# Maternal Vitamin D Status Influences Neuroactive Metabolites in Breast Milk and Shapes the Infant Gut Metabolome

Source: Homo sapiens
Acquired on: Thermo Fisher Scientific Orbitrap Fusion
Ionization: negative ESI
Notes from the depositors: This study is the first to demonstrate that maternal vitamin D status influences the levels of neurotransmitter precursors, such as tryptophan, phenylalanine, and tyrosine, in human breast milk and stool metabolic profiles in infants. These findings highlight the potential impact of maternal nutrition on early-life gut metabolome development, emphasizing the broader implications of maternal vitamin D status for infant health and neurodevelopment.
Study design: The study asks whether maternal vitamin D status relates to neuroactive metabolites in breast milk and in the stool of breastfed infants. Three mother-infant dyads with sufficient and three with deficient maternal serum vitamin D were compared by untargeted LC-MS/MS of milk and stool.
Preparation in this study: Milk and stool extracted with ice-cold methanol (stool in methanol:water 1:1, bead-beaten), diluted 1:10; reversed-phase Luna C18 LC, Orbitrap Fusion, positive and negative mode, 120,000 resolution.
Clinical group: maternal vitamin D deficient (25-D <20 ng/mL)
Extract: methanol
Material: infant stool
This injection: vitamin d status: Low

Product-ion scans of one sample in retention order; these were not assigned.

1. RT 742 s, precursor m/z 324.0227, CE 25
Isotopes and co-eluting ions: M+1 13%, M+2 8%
324.023(32.71)  306.013(5.15)  262.994(3.76)  219.988(3.74)  202.888(3.34)  202.114(3.45)  202.107(4.58)  202.101(10.64)  202.079(100.00).

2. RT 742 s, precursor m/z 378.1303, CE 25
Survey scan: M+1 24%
202.107(3.75)  202.101(11.27)  202.079(100.00)  202.050(7.54).

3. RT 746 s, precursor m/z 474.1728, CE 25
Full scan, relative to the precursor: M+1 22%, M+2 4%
474.174(3.11)  345.130(3.88)  202.887(3.35)  202.113(3.04)  202.108(3.93)  202.101(10.27)  202.079(100.00)  202.050(7.44)  128.035(3.49).

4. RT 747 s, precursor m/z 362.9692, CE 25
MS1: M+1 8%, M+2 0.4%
318.980(8.33)  202.888(3.88)  202.107(4.22)  202.101(9.97)  202.079(100.00)  202.050(6.86)  202.044(5.17)  168.989(11.51)  118.992(3.87).

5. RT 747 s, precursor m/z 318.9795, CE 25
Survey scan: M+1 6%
318.980(24.23)  202.107(5.82)  202.101(10.60)  202.079(100.00)  168.989(39.65)  118.992(15.26).

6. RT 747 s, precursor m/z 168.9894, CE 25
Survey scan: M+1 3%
168.989(100.00)  123.081(3.58)  112.900(4.09)  94.950(3.87)  64.886(3.85).

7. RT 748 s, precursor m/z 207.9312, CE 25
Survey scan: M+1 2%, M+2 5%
202.114(3.05)  202.107(3.83)  202.101(10.57)  202.079(100.00)  202.050(6.84)  202.038(4.30)  145.931(3.63)  117.936(4.26)  101.941(8.73).

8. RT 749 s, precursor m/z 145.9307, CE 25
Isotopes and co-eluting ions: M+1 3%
102.064(7.81)  101.061(85.21)  83.050(100.00)  81.034(22.20).

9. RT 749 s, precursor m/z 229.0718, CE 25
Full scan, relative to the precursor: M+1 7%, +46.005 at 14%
202.889(3.03)  202.107(4.36)  202.101(9.30)  202.079(100.00)  202.044(4.42).

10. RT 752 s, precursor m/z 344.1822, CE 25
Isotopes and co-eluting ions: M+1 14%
326.173(3.14)  309.146(5.16)  202.108(5.22)  202.101(9.71)  202.079(100.00)  202.043(5.29).

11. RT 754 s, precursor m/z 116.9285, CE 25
116.928(100.00)  99.925(49.61)  73.029(20.23)  71.050(12.27).

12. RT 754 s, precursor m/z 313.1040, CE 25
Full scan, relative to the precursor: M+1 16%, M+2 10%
313.104(3.48)  202.886(3.89)  202.114(3.37)  202.101(10.45)  202.079(100.00)  202.050(9.42)  128.035(3.26).

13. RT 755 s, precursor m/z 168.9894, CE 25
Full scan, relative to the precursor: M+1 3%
168.989(100.00)  137.926(4.33)  104.033(4.79)  91.091(4.35).

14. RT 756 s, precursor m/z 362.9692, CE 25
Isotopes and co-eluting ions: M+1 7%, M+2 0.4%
318.980(10.06)  202.888(3.58)  202.114(3.03)  202.108(3.77)  202.101(8.40)  202.079(100.00)  168.989(11.60)  118.992(3.93).

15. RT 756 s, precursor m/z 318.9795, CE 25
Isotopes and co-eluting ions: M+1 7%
318.980(27.59)  202.888(4.71)  202.114(3.62)  202.107(5.10)  202.101(12.15)  202.079(100.00)  168.989(36.18)  118.992(13.16).

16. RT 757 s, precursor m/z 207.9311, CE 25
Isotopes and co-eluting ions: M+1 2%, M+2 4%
202.887(5.87)  202.107(4.49)  202.101(9.76)  202.079(100.00)  202.050(7.21)  202.038(3.15)  145.931(4.50)  101.941(7.54).

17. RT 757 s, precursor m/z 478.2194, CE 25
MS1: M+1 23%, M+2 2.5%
388.188(14.07)  317.170(3.36)  316.167(28.86)  203.082(4.86)  202.889(4.76)  202.108(4.60)  202.101(10.12)  202.079(100.00)  187.109(4.88).

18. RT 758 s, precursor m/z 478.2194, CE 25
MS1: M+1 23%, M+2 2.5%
389.191(8.14)  388.188(16.72)  317.170(5.61)  316.167(15.97)  202.107(3.40)  202.101(10.69)  202.079(100.00)  202.050(7.59)  202.044(3.86)  187.109(3.10).

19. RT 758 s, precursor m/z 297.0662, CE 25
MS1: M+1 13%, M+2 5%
297.067(11.59)  202.887(4.14)  202.107(4.62)  202.101(9.52)  202.079(100.00)  202.050(5.88)  135.031(32.96).

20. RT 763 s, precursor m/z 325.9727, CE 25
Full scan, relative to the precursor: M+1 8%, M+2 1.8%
202.101(10.13)  202.079(100.00)  202.044(3.23)  145.931(11.42)  101.941(7.20).

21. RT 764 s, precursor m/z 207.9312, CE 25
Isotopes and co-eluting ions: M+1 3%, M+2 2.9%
202.888(3.89)  202.120(3.23)  202.108(8.10)  202.101(15.39)  202.096(26.27)  202.079(100.00)  145.931(5.37)  101.941(6.16).

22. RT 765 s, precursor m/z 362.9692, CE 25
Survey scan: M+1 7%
318.980(9.49)  202.108(4.55)  202.101(9.27)  202.079(100.00)  202.044(5.91)  181.051(3.88)  168.989(15.59)  118.992(4.25).

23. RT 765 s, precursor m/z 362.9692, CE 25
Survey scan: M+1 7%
318.980(8.14)  202.887(4.07)  202.108(4.43)  202.101(10.96)  202.079(100.00)  202.050(7.49)  202.043(3.70)  181.051(3.74)  168.989(8.25).

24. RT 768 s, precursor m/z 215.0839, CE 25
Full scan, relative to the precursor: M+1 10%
215.083(3.16)  202.889(4.31)  202.101(10.27)  202.079(100.00)  202.044(4.19)  171.093(3.08)  116.050(4.18)  86.024(4.10).

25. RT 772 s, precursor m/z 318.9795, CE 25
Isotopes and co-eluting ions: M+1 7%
318.980(27.15)  202.887(4.39)  202.107(5.40)  202.101(10.71)  202.079(100.00)  168.989(40.33)  118.992(16.87).

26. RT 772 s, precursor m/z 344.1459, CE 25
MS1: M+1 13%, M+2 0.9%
326.136(6.79)  202.887(5.80)  202.107(4.91)  202.101(9.33)  202.079(100.00)  202.043(3.67)  202.039(3.41)  168.030(22.67)  157.098(10.97)  124.040(3.03).

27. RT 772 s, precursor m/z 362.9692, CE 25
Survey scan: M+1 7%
318.980(13.39)  202.888(3.68)  202.114(4.09)  202.108(4.21)  202.101(9.68)  202.079(100.00)  202.050(6.78)  202.038(3.04)  168.989(10.83)  118.992(4.31).

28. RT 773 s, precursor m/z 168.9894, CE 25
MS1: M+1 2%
168.989(100.00)  150.940(7.17)  150.924(4.52)  114.147(4.16)  111.917(3.60)  110.888(4.62).

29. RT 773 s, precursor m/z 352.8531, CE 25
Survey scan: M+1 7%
202.887(4.52)  202.108(4.42)  202.101(10.27)  202.079(100.00)  202.044(4.27)  146.938(4.49).

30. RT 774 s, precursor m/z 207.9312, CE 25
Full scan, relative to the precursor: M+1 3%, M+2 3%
202.888(3.50)  202.108(5.57)  202.101(9.10)  202.079(100.00)  202.044(5.33)  145.930(5.39)  101.941(4.39).

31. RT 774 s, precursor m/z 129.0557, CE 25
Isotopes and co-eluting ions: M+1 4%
129.056(100.00)  111.407(25.07)  110.489(22.33)  85.029(36.57)  74.566(27.73)  67.880(23.50)  57.284(25.83)  51.193(22.51).

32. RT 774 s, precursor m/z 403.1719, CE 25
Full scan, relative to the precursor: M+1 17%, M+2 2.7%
313.141(8.76)  241.120(16.59)  202.888(4.32)  202.108(6.26)  202.101(9.66)  202.079(100.00)  202.044(7.09)  197.130(3.43).

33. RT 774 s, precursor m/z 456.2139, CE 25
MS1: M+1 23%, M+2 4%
456.215(24.04)  306.183(3.14)  202.888(5.41)  202.107(3.81)  202.101(8.48)  202.079(100.00)  202.050(7.45)  202.044(5.00)  180.066(8.93).

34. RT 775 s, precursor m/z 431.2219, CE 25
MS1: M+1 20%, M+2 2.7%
288.128(7.33)  202.108(4.97)  202.101(8.34)  202.079(100.00)  202.043(5.18)  120.012(26.86).

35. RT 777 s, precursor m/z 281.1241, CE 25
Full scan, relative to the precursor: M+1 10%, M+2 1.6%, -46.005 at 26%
202.107(5.04)  202.101(10.36)  202.079(100.00)  202.044(6.30)  87.045(15.16).

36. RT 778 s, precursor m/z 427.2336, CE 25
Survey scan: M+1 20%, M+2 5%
202.108(4.39)  202.101(8.53)  202.079(100.00).

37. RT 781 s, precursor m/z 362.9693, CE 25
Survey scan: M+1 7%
318.980(12.35)  257.130(12.39)  202.888(3.42)  202.107(4.71)  202.101(9.39)  202.079(100.00)  168.989(14.72)  138.056(3.20)  118.992(4.52).

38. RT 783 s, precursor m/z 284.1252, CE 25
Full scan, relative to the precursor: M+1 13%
284.126(10.85)  210.077(20.17)  202.887(3.08)  202.108(3.75)  202.101(9.13)  202.079(100.00)  202.050(7.24)  202.044(4.84)  166.087(4.97)  155.046(9.44)  137.035(3.71)  130.087(4.75)  109.017(4.53)  73.040(4.57).

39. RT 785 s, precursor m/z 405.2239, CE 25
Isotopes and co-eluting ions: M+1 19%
315.193(4.39)  243.172(4.82)  202.888(3.36)  202.108(4.56)  202.101(10.08)  202.079(100.00)  202.043(5.36).

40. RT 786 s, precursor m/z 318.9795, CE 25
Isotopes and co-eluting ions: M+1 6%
318.980(31.10)  202.887(3.05)  202.107(5.85)  202.101(11.19)  202.096(12.98)  202.079(100.00)  168.989(44.53)  118.992(16.64).

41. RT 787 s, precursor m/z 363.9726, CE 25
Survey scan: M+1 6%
345.109(3.58)  318.980(8.22)  257.130(16.64)  202.888(3.53)  202.107(4.34)  202.101(10.30)  202.079(100.00)  202.050(6.95)  202.045(4.85)  168.989(9.94)  138.056(5.68)  118.992(3.58).

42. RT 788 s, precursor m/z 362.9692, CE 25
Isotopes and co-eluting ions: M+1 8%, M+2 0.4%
318.980(14.39)  257.130(12.25)  202.114(3.97)  202.108(3.87)  202.101(10.10)  202.079(100.00)  202.050(7.16)  202.038(3.30)  168.989(13.78)  138.056(4.48)  118.992(3.66).

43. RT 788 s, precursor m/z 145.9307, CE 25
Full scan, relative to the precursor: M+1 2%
136.951(50.20)  113.054(48.02)  101.060(100.00)  100.933(60.01)  83.050(97.07)  57.912(46.92)  51.967(44.38).

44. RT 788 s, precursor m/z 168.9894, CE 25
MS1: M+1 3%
168.989(100.00)  148.980(4.01)  133.554(3.96)  130.600(3.34)  128.602(3.49)  127.409(3.24)  125.352(3.44)  114.675(3.58)  114.468(3.44)  105.579(3.54)  104.719(3.44)  90.641(4.23)  81.855(4.23)  66.925(4.03)  63.505(3.41)  61.804(3.35).

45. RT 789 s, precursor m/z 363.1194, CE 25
318.980(11.92)  257.130(15.72)  202.889(3.34)  202.107(4.31)  202.101(11.03)  202.079(100.00)  202.038(3.32)  168.989(15.55)  138.056(4.58)  118.992(5.76).

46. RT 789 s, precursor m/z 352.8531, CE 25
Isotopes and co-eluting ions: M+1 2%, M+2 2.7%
202.887(4.93)  202.108(5.36)  202.101(8.97)  202.079(100.00)  102.949(3.37).

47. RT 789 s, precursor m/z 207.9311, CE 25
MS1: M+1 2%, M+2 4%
202.889(3.42)  202.107(4.82)  202.101(9.40)  202.079(100.00)  145.930(7.03)  101.941(5.34).

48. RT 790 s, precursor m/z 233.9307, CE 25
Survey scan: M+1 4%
202.101(12.08)  202.079(100.00)  202.050(8.36)  202.044(4.81)  143.935(3.09)  99.945(3.91).

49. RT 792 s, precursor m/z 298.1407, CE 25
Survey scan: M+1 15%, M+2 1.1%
298.141(11.46)  202.107(4.41)  202.101(10.97)  202.079(100.00)  202.044(5.13)  193.098(7.38)  168.030(17.72)  129.103(3.49)  88.040(3.44).

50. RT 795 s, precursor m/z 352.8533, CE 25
202.107(3.88)  202.101(9.81)  202.079(100.00)  202.050(7.19)  146.938(4.78).

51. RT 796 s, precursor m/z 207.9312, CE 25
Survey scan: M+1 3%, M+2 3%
202.101(10.68)  202.079(100.00)  202.050(7.08)  202.044(4.85)  145.931(4.27)  101.941(7.68).

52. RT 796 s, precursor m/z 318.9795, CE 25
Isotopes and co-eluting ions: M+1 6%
318.980(35.50)  202.114(4.53)  202.101(10.66)  202.079(100.00)  168.989(41.58)  118.992(17.65).

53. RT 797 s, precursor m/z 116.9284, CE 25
116.928(100.00)  99.925(50.49)  73.029(15.82)  71.050(1.95).

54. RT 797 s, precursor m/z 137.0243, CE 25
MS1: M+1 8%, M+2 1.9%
137.024(14.07)  93.034(100.00)  79.595(3.38)  69.152(3.16)  66.488(3.03)  62.170(3.19).

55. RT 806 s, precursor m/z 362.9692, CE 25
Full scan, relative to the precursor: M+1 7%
318.980(15.54)  202.108(4.61)  202.101(10.16)  202.079(100.00)  202.043(7.20)  168.989(14.87)  118.992(4.78).

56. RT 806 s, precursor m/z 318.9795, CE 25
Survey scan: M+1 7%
318.980(33.98)  202.107(4.51)  202.101(7.92)  202.079(100.00)  202.050(6.82)  202.044(6.47)  168.989(47.17)  118.992(18.88).

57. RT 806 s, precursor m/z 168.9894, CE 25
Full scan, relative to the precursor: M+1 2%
168.989(100.00)  150.936(5.49)  90.096(3.52)  66.025(3.17).

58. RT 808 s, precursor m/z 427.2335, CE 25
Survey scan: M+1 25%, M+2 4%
382.233(4.12)  381.229(18.27)  351.218(7.18)  333.208(6.99)  202.887(3.27)  202.108(4.45)  202.101(10.30)  202.079(100.00)  202.050(6.22)  202.044(5.29).

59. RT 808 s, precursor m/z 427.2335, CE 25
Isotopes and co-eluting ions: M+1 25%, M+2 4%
427.235(17.58)  382.232(9.70)  381.229(21.17)  351.218(4.56)  333.208(3.96)  202.888(4.40)  202.107(4.05)  202.101(11.19)  202.079(100.00)  202.050(8.07)  202.044(3.99).

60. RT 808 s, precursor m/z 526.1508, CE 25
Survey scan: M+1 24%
480.147(6.85)  202.107(3.96)  202.101(8.85)  202.079(100.00)  202.050(8.01)  202.045(3.53).

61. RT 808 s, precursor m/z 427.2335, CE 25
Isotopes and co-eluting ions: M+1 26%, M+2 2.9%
382.232(6.74)  202.107(4.22)  202.101(10.27)  202.079(100.00)  202.050(6.28)  202.044(4.01).

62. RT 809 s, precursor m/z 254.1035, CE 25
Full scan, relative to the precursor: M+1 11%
254.104(8.17)  202.114(3.68)  202.101(10.13)  202.079(100.00)  202.050(8.16)  124.040(3.09).

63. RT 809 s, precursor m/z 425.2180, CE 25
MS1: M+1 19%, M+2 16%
202.101(10.36)  202.079(100.00)  202.050(7.43).

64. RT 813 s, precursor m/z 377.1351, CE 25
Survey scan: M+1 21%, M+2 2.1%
345.110(4.05)  258.133(3.04)  257.130(22.35)  202.107(3.68)  202.101(10.42)  202.079(100.00)  202.050(7.71)  202.044(3.49).

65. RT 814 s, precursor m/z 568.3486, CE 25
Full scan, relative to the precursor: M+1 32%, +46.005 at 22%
568.351(21.37)  202.108(5.39)  202.101(10.69)  202.079(100.00)  202.043(5.77).

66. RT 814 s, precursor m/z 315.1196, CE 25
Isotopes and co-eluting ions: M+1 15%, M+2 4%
315.120(7.60)  202.888(3.52)  202.108(6.40)  202.101(8.47)  202.079(100.00)  168.066(5.15)  128.035(4.78).

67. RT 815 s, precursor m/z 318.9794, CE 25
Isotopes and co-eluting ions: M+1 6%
318.980(35.74)  202.108(5.64)  202.101(11.32)  202.079(100.00)  168.989(52.73)  118.992(21.48).

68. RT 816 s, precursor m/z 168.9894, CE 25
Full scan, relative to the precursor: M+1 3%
168.989(100.00)  154.802(4.35)  94.044(3.85)  79.042(4.23)  54.018(4.28).

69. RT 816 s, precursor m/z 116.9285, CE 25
116.928(100.00)  99.925(50.68)  73.029(15.15)  71.050(1.81).

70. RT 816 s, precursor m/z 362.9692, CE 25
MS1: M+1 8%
318.980(14.04)  202.114(3.92)  202.101(9.97)  202.079(100.00)  202.050(9.75)  168.989(16.99)  118.992(5.59).

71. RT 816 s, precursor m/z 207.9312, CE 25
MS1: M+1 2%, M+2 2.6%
202.107(4.24)  202.101(8.87)  202.079(100.00)  202.043(3.19)  145.931(6.37)  101.941(8.36).

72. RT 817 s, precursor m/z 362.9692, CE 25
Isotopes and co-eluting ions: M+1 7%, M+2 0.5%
318.980(11.44)  202.114(3.64)  202.108(3.08)  202.101(9.75)  202.079(100.00)  202.050(8.06)  168.989(11.76)  118.992(5.08).

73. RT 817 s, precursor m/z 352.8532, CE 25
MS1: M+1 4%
202.107(3.70)  202.101(9.08)  202.079(100.00)  202.050(6.60)  146.938(3.88)  102.948(3.33).

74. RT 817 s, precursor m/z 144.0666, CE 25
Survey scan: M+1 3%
144.066(100.00)  100.077(30.76)  72.951(25.99).
